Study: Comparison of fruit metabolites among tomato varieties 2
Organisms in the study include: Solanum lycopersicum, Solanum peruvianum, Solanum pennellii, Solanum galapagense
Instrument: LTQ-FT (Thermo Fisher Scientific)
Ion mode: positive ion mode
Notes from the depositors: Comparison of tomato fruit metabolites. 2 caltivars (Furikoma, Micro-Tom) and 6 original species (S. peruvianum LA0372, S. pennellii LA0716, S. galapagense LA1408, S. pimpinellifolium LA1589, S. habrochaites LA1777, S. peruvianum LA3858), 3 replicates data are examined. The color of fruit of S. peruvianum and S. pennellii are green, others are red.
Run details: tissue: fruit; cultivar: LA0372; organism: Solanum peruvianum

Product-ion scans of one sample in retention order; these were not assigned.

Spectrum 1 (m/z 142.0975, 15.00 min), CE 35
98.0706 999
124.0806 504
125.1377 182
133.0953 98
96.0617 91
97.1146 71
112.8559 64
119.1176 58
79.0562 52
111.1502 26

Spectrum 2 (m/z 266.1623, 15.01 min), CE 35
123.1669 999
222.2522 772
184.2063 540
165.0954 437
249.1653 220
248.1963 145
163.0334 119
238.0939 83
164.0826 70
223.2685 63

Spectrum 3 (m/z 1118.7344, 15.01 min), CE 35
1045.1766 999
486.3624 493
665.3239 350
339.2847 313
838.3962 201

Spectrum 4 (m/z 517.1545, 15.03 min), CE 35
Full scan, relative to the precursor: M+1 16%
163.0917 999
324.9218 434
324.2295 75
307.1922 64
355.0963 28
498.9907 26

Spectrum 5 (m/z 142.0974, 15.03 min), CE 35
97.9826 999
124.1409 449
114.1221 290
133.0370 85
107.0527 85
83.0667 53
100.9638 40
99.0147 20
71.0695 16
110.1497 15

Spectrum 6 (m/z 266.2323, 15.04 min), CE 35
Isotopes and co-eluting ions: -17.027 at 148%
222.1500 999
163.0394 409
123.0833 358
184.2243 200
258.2705 194
164.1253 175
165.1171 143
238.0381 142
202.0923 141
248.1618 99

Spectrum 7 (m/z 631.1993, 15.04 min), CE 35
469.1534 999
307.0026 306
468.5121 196
599.1685 78
550.7505 75
289.3195 66
612.8904 64
463.0601 63
613.5775 48
227.1581 45

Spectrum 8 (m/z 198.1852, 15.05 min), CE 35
121.1581 999
107.1382 985
128.1312 697
81.1159 678
180.1350 626
125.1545 553
177.1194 377
86.1159 375
175.1402 295
156.1432 286

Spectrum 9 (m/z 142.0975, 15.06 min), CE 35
124.0822 999
97.9782 845
70.0739 143
114.0665 139
125.1683 119
96.1158 76
82.0876 50
133.0078 39
139.1612 33
99.0639 24

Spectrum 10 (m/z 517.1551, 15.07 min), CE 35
163.0716 999
324.9215 458
307.1089 46
355.0616 39
499.2523 28
249.1813 22
427.9154 19
498.2355 15
351.3719 14
395.7337 13

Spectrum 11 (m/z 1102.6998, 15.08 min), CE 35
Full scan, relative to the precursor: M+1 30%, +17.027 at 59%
666.3339 999
665.2140 718
1084.5278 444
1044.3192 327
648.3185 255
647.2824 176
486.1630 175
892.2874 105
608.3481 89
485.3348 81

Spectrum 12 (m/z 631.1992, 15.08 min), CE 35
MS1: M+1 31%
469.1429 999
462.9568 947
301.0974 626
468.0622 225
613.2292 209
550.9865 177
349.0797 132
318.8311 112
531.6082 88
307.1505 79

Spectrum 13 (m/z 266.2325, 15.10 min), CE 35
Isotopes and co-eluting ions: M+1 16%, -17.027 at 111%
222.1391 999
238.0103 261
202.0312 162
249.0729 140
163.0728 97
184.2185 95
248.2196 82
223.1471 70
165.0325 49
164.0531 43

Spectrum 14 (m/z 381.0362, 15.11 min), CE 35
312.9596 999
311.9689 314

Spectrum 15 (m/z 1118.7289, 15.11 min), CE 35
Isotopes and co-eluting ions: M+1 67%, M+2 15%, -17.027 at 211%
871.1428 999

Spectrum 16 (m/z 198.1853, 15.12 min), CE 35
107.0405 999
81.0904 869
121.1512 786
95.1009 669
93.0966 636
69.0755 566
79.0189 545
180.1582 478
100.0707 435
125.1125 321

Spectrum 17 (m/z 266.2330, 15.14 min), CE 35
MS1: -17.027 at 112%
257.8024 999
222.2016 217
238.0148 72
202.0781 42
223.2796 31
123.1184 19
184.1203 15
239.1447 14
163.2106 12
166.1127 10

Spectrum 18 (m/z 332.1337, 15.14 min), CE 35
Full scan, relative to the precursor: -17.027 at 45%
218.9855 999
180.0880 717
279.0425 616
261.0427 496
314.6961 216
170.1241 161
153.1250 77
145.1538 75
200.8876 62
163.1261 58

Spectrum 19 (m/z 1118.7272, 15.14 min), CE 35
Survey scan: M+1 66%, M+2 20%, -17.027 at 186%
1052.0569 999
641.1408 365

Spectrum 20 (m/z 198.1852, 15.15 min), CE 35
97.0682 999
121.1113 571
81.0898 520
95.0316 429
69.0569 420
180.1280 297
86.1089 269
177.2116 250
109.1351 212
125.1403 168

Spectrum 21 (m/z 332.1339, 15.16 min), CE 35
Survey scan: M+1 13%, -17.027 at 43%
219.0265 999
180.0645 621
279.0204 553
260.9836 432
314.8544 167
170.1146 163
153.1056 87
163.0143 58
145.1126 52
243.0217 50

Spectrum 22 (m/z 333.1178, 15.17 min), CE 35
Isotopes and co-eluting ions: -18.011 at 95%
220.0222 999
280.1267 735
180.0337 575
262.0725 522
219.0928 473
181.0775 434
315.0616 209
316.0749 187
287.2137 183
171.0921 132

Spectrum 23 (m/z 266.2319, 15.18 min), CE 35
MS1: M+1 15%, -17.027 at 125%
257.7272 999
222.1460 205
237.9826 47
201.9720 27
223.1867 24
164.8253 15
184.2157 12
249.1522 11

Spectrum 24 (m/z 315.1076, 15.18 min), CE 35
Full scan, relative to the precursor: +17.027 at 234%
279.0757 999
297.3181 970
269.0347 898
219.0269 719
261.0515 693
298.2382 552
273.2424 511
287.1180 448
251.1507 382
292.9738 308

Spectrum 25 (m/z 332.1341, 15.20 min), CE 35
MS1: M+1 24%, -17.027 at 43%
219.0429 999
180.1556 701
278.9897 647
260.9435 437
170.1059 173
314.8952 143
153.0397 93
163.0649 75
145.1631 68
193.1087 65

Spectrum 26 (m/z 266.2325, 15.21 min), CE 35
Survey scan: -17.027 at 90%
257.7426 999
222.1024 236
237.9057 55
249.1782 43
223.1307 22
201.9272 22
184.2052 18
248.0046 13

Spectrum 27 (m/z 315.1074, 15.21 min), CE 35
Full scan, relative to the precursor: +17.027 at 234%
279.1547 999
297.1953 762
261.0270 548
219.1206 476
287.1604 352
269.0642 321
249.0892 300
298.1759 260
222.2118 249
273.2780 242

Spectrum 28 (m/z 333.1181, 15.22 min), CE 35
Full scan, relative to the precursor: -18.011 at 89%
220.0815 999
280.1185 718
261.9263 638
180.0602 450
181.0439 335
218.9831 263
315.8775 193
287.2459 184
314.9524 130
304.8416 123

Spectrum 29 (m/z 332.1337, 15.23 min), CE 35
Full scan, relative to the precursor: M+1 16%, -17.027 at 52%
219.1762 999
180.0726 992
278.9673 740
261.0746 656
170.1080 234
153.0471 183
243.0712 104
145.0108 71
215.0661 51
200.9615 49

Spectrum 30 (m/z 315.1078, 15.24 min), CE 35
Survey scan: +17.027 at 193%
249.0920 999
298.2033 819
297.1758 788
269.2627 698
306.1572 557
278.8215 536
273.1940 499
286.9887 488
123.1111 303
116.8397 280

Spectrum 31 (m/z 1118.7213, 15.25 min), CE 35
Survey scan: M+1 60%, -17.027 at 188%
795.5524 999
574.8125 837
985.7288 221
1073.4249 188

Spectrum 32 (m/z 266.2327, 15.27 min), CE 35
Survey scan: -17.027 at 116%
257.8562 999
222.1087 200
238.0517 71
202.1041 46
223.1291 37
249.1304 20
123.1187 16
184.1030 15

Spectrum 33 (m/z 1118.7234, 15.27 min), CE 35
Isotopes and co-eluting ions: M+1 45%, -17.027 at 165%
730.5132 999
810.5748 662

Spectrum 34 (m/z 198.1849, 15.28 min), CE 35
121.0713 999
107.1269 879
111.1429 664
180.2289 440
135.0725 229
181.2206 212
142.1362 184
71.0449 135
177.0969 69
170.1165 56

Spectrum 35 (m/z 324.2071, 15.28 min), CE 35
268.1873 999
314.8541 44
306.1941 36
212.1840 29
306.9850 13
293.7138 10

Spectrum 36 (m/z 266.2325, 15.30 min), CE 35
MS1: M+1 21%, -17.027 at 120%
257.7466 999
222.1291 187
237.9272 49
201.9521 30
249.1339 20
223.1517 19
123.1588 18
184.2126 13
187.1811 11
248.1733 10

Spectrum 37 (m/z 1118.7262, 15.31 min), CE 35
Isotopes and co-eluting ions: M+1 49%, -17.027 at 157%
997.0674 999
1101.2551 318
1060.2465 254
1100.5005 216
942.9596 195

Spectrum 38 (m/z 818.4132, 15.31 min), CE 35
786.5692 999
736.4681 713
679.9691 564
777.9521 473
666.0687 194
744.2258 129
722.3715 123
800.7206 119
801.5066 118
472.2632 93

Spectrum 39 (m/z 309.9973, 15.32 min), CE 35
282.0080 999
246.0548 570
267.9771 366
244.0521 286
204.0188 199
247.1224 75
201.9565 61
209.0697 52
245.1251 44
208.1132 41

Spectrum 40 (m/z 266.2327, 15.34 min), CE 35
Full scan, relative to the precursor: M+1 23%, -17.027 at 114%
257.7574 999
222.1162 184
249.0784 58
238.0090 48
202.0670 26
223.1364 20
123.0791 10

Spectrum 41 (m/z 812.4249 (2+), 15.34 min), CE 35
737.9568 999
737.0431 542
681.1494 523
789.4743 264
723.9233 165
680.2534 160
667.2370 125
1167.5305 117
1166.5110 108
794.2518 89

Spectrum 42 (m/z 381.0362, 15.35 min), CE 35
312.9689 999
312.0455 351
343.8759 13

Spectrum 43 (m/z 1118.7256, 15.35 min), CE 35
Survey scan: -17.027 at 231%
681.0992 999
830.3463 856
1078.1213 517
1100.3037 453
664.3020 335

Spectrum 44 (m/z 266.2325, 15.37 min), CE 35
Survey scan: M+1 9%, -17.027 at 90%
222.1123 999
237.9607 376
258.3137 201
201.9965 180
249.1640 99
234.0874 92
123.1082 78
223.1262 63
184.1943 45
247.9976 44

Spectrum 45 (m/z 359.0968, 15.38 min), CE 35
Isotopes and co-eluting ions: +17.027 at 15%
197.0376 999
137.0811 174
341.3130 27
179.0242 23
340.6850 23
313.1064 22
350.2490 13
178.2046 12
349.3582 11
314.0175 10

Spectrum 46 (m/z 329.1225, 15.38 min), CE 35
167.1302 999
253.0082 975
250.9208 657
319.9909 370
310.9190 232
98.9541 173
285.9980 160
175.0453 157
177.0963 144
283.1989 129

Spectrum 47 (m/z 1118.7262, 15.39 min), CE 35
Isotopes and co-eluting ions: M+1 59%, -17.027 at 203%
1100.6116 999

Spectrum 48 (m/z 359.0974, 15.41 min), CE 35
197.0944 999
137.0762 181
179.0905 42
313.3362 26
340.7451 22
350.2124 19
341.3803 17
300.0804 13
324.2038 13
227.1593 11

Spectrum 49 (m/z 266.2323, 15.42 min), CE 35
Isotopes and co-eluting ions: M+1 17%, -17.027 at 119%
257.7577 999
222.2350 214
238.0541 80
202.0843 38
223.1391 20
249.1983 17
248.2838 11

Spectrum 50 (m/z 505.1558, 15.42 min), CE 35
487.2332 999
416.4331 599
325.0115 587
436.2440 427
373.8023 334
459.0336 314
415.0498 309
442.3454 259
385.3938 231
339.0342 227

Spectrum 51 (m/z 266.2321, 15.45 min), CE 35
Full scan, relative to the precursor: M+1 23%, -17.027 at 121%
257.8426 999
222.1287 204
237.9416 103
201.9516 54
223.1298 30
248.1604 16
166.0749 15
123.1310 11
239.0268 10

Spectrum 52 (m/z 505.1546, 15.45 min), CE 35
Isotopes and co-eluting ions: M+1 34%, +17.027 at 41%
453.1816 999
487.0133 572
476.7934 324
213.1208 304
442.3792 295
412.3307 294
451.3142 290
401.2397 289
325.0387 277
343.2795 255

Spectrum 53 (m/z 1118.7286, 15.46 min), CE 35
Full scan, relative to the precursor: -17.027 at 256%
501.4494 999
616.2583 758

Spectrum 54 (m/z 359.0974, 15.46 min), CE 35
197.1057 999
299.2173 338
227.0575 311
341.1709 308
137.0662 271
300.2253 221
349.9284 218
342.2019 208
324.2753 120
282.2534 110

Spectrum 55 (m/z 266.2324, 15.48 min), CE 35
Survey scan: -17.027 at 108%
257.7273 999
222.1897 172
238.0028 65
202.0767 41
184.1763 18
248.2315 15
223.0672 13
206.1739 12
249.1758 10
123.0160 10

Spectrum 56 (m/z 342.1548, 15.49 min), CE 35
274.1297 999
180.0685 644
324.1627 110
279.0929 66
296.2946 60
278.1113 54
299.8907 47
307.1942 41
319.9157 36
297.1446 35

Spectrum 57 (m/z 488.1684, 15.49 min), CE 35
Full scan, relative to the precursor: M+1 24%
308.1174 999
179.1220 69
181.1573 45
358.9817 22
233.2185 14
162.0401 14

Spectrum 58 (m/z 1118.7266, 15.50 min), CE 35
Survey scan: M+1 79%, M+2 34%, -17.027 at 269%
609.3953 999
956.5068 695
680.9400 285

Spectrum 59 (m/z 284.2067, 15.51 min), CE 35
239.1182 999

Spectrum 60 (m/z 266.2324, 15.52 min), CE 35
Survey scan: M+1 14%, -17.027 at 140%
257.8361 999
222.1015 179
237.9210 61
202.0176 52
223.0877 34
248.1011 22

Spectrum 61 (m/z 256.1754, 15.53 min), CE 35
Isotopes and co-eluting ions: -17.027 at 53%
239.2128 999
210.1158 305
215.1460 271
246.8605 227
102.0521 148
237.9927 104
227.0658 72
149.1300 58
152.0485 28
196.1642 22

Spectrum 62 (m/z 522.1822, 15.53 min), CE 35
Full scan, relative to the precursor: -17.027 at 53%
181.1041 999
163.0823 876
324.9686 461
360.3036 68
504.2197 67
359.6970 36
503.4191 35
486.5490 27
288.7964 19
440.8206 16

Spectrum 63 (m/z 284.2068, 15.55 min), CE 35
239.0927 999

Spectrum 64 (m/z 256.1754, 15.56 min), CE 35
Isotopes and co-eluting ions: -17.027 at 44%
239.0597 999
215.1242 300
246.9902 288
210.0947 211
200.2136 133
212.1482 119
248.2634 118
227.9858 78
88.1129 65
235.1606 63

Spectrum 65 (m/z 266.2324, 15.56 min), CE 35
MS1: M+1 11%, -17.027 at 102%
222.1150 999
258.2901 870
238.0379 438
248.0395 207
202.0319 170
223.1987 110
184.1261 73
249.2603 67
203.0327 62
230.2839 50

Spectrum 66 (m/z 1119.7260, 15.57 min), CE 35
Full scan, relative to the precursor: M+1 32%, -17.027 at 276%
372.4050 999
622.1829 441
777.6123 365
682.3745 268
841.0957 192
604.0735 183

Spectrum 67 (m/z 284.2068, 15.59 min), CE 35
239.2274 999
172.0403 14

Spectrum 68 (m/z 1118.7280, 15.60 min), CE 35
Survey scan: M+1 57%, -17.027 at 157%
577.3799 999
798.3406 741
970.9047 527
985.9570 415
1100.2333 358

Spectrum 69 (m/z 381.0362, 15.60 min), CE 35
312.9480 999
311.9536 313
363.2792 12

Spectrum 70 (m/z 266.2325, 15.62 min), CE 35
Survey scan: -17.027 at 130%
222.1905 999
258.2358 491
249.1055 452
237.9920 404
248.0134 371
202.0655 260
223.0896 131
239.1035 98
230.0866 94
165.1103 62

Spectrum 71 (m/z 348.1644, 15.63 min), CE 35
151.1884 999
258.1025 42
330.2774 41
331.1293 25
231.8590 22
338.8556 22
302.0704 19
119.1146 16
180.1692 15
168.8326 14

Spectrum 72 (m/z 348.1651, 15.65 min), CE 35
151.0598 999
330.2991 19
119.1566 17
258.2132 11

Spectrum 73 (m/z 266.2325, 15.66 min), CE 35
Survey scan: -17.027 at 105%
257.7336 999
222.1428 184
238.0256 77
202.0273 41
223.1739 32
249.0960 26
248.0520 24

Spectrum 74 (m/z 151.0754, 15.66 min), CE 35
119.0034 999
91.1101 420
95.0701 186
136.1554 42
105.0891 19
133.1562 14
123.0315 10

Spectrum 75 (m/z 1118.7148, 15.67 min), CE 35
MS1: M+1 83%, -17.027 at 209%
682.1205 999
603.4584 670
802.2500 475
981.5851 210
776.2743 134

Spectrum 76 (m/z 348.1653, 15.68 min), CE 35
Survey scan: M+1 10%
151.0611 999
330.2629 15
119.1421 14
180.1838 13
136.1523 12

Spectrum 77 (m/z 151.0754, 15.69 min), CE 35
119.0228 999
95.1163 190
133.1021 14
105.1267 12

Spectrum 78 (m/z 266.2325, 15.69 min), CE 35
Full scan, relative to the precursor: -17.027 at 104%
257.8451 999
222.1504 183
237.9466 116
202.0615 64
223.1005 51
249.2361 39
248.0883 29
184.1481 26
165.8362 18
167.0243 14

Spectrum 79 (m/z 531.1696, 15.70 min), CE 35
177.0690 999
338.9957 419
293.2961 288
368.9727 198
321.0867 109
222.1666 108
513.3057 77
338.0712 50
264.0698 24
514.0920 22

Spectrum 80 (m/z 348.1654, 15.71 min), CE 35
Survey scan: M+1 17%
151.0814 999
330.2525 27
180.2019 10

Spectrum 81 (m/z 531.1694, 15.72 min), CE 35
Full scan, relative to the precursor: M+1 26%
177.1622 999
293.2847 341
339.1699 334
368.9843 163
222.1294 102
338.3009 95
321.1166 92
513.2424 81
492.0669 41
360.3741 36

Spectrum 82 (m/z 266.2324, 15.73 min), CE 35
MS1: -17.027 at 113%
257.8506 999
222.1155 237
238.0194 169
249.2779 107
202.0766 78
178.1735 56
223.2063 45
207.2150 30
166.0962 19
177.1214 19

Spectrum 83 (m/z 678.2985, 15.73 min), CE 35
530.7040 999
647.1158 879
516.4980 620
518.1633 522
642.8442 420
556.3432 396
247.2407 367
620.6287 326
661.0578 297
489.4256 297

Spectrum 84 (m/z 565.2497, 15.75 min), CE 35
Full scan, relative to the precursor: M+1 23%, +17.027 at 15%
547.3268 999
481.2210 679
549.3259 317
549.9971 290
529.2034 277
530.2908 270
511.6829 208
462.4631 190
282.0516 179
544.2263 169

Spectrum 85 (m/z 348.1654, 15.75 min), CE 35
151.0854 999
136.1824 195
330.1370 140
207.2401 35
302.1698 29
331.1117 29
303.7501 28
119.0447 19
339.3347 18
273.0244 14

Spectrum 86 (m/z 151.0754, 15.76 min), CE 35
119.1125 999
95.0940 213
136.0843 40
105.0712 12

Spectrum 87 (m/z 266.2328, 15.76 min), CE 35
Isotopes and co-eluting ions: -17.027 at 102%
257.8372 999
249.1950 271
222.1802 223
238.0259 152
178.1684 138
207.1903 101
201.9796 85
177.1054 58
114.1068 43
223.2808 41

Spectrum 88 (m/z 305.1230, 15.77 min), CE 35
143.0450 999
287.0977 384
161.0776 370
125.1283 284
127.1634 233
145.0388 161
109.1372 77
269.1344 67
251.0024 42
201.0655 42

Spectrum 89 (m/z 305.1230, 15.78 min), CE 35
143.0640 999
125.0495 361
161.0048 345
287.0630 338
127.0196 254
145.0853 179
269.0796 111
109.0878 62
263.0805 42
201.1242 31

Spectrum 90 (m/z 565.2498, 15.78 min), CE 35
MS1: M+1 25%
549.2757 999
481.3174 959
402.9792 676
537.2781 583
353.3890 495
552.7444 472
533.9728 437
547.0993 431
432.6954 419
384.9378 341

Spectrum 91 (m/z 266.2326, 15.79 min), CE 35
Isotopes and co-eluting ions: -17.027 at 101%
257.7413 999
249.1302 425
178.0946 230
222.0990 170
238.0592 98
177.0774 96
207.1990 81
202.0054 51
115.1554 45
114.1149 34

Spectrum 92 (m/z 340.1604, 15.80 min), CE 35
305.0688 999
287.1778 116
322.1037 51
268.9643 17

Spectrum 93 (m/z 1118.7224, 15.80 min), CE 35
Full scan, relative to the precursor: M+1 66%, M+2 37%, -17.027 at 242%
1100.4763 999
609.6577 839
819.6465 310

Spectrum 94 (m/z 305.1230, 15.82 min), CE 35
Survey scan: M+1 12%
143.0502 999
287.1290 326
160.9790 306
125.0486 305
127.1118 211
144.9640 157
97.0810 120
109.0153 55
269.0692 47
251.0413 35

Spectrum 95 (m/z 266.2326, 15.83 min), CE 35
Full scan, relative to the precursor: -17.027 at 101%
249.1981 999
222.1500 678
178.1504 559
258.3189 504
238.0054 356
177.0897 289
207.1837 226
202.0629 143
248.1778 104
223.2435 91

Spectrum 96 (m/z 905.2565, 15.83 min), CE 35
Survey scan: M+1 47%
464.9937 999
596.8251 481
303.1435 460
772.8737 386
435.1094 373
610.9248 233
345.2073 232
758.7234 148
742.8928 128
626.6650 120

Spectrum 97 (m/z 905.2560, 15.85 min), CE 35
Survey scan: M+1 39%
465.0756 999
435.2380 720
303.2093 590
596.9393 448
772.7993 378
626.8871 377
345.1060 255
399.2390 230
742.9263 216
611.1457 195

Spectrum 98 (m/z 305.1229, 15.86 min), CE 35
143.0293 999
287.1105 519
161.0250 398
125.1123 354
127.0989 225
145.0840 172
96.9938 103
269.1777 68
109.0603 67
201.1325 46

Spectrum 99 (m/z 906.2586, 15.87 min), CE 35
773.5927 999
760.1319 742
346.0999 726
345.0850 711
466.1410 563
465.2345 547
436.0501 539
435.0304 518
303.1797 423
611.0504 406

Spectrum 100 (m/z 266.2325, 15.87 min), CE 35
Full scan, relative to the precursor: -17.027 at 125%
258.2257 999
222.1565 461
238.0358 338
249.1725 218
202.1173 146
178.0548 109
223.1673 70
166.1047 59
248.1866 51
123.0983 49

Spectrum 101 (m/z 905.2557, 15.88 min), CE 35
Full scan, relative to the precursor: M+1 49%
435.1254 999
465.1139 784
303.0773 668
772.9650 553
596.9573 453
611.0049 447
627.1603 315
345.2630 252
759.1133 125
398.9589 115

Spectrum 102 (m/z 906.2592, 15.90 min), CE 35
598.0052 999
464.9357 741
611.9948 665
755.7866 664
436.2270 525
303.1295 456
822.7554 438
862.3281 346
890.2006 321
304.1537 304

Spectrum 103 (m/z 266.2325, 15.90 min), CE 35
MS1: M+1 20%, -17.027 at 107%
222.1577 999
237.9567 683
202.0967 473
249.1532 220
167.1219 112
239.1814 92
166.1298 77
178.2153 76
177.1331 71
248.0454 65

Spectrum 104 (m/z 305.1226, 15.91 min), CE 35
143.0936 999
287.1065 552
161.1204 418
125.0740 325
127.1671 308
269.0406 258
97.0336 198
145.0864 173
277.2094 91
245.1340 88

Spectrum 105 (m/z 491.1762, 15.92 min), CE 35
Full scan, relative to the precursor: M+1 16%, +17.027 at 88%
473.2223 999
481.8025 664
427.3477 403
454.9543 299
311.2133 277
433.3414 263
464.3389 237
458.2316 211
300.1017 207
416.2758 181

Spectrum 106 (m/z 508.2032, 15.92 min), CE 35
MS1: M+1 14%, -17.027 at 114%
167.0862 999
328.8241 118
490.6566 75
324.9724 70
489.9426 39
328.0262 34

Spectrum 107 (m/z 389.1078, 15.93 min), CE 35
371.0583 999
213.1172 696
195.1245 172
297.0602 165
353.2049 143
121.0890 121
307.9938 67
227.1621 66
279.1812 56
343.0327 27

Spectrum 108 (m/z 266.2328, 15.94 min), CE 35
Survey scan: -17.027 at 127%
257.8093 999
222.1177 200
237.9489 126
202.1017 63
249.1311 35
167.0187 22
223.2225 20
166.1188 16
168.1019 16
183.0713 15

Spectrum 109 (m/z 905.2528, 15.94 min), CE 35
597.0789 999
887.5818 761
465.1865 690
807.5207 575
344.8561 541
759.1279 533
611.1033 520
435.1466 387
468.1558 340
404.3601 261

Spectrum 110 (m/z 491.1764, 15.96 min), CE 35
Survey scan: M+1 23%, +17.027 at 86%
328.9593 999
424.7010 507
473.2348 484
170.2053 395
393.1638 289
257.0923 208
406.7859 204
343.9891 187
427.1505 178
162.9226 178

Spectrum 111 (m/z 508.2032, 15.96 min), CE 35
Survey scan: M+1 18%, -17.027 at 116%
167.0943 999
328.7561 176
490.5791 70
324.9318 58
327.8047 38
489.6640 12

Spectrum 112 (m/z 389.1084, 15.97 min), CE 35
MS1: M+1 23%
371.0638 999
213.0495 654
195.1548 180
121.0936 132
297.2366 105
353.1865 61
225.0483 50
279.1275 43
343.0682 32
380.1339 30

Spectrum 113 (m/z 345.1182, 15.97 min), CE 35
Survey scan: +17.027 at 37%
327.3571 999
183.1802 833
336.0344 418
304.7365 359
277.0742 333
309.1559 206
281.0909 205
293.7257 198
264.2219 174
285.1662 161

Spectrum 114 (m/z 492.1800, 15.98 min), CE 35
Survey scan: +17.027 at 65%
209.2300 999
330.1052 817
191.2220 451
474.1882 201
431.1795 179
445.8428 103
456.1328 95
404.1802 92
463.9688 91
425.7351 88

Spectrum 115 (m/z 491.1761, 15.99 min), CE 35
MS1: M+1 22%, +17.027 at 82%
476.2381 999
329.3496 670
473.0901 584
148.1014 497
409.9714 385
469.6666 342
481.8443 307
283.2550 271
444.9125 254
455.1419 237

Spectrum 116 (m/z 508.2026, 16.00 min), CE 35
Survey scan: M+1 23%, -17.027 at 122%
167.1389 999
328.6680 187
324.9727 103
490.5500 51
489.7626 44
499.3178 11

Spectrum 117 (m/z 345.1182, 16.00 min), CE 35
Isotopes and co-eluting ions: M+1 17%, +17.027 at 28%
183.1414 999
327.0445 868
336.0663 744
309.1046 260
299.1573 250
265.9177 160
169.1230 150
277.0623 125
336.7299 122
224.0614 114

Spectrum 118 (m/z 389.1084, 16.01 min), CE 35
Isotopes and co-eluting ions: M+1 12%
371.1634 999
213.0310 899
195.1534 289
121.0806 225
353.1529 153
379.8209 118
297.0350 104
344.2664 53
299.3398 47
279.1462 46
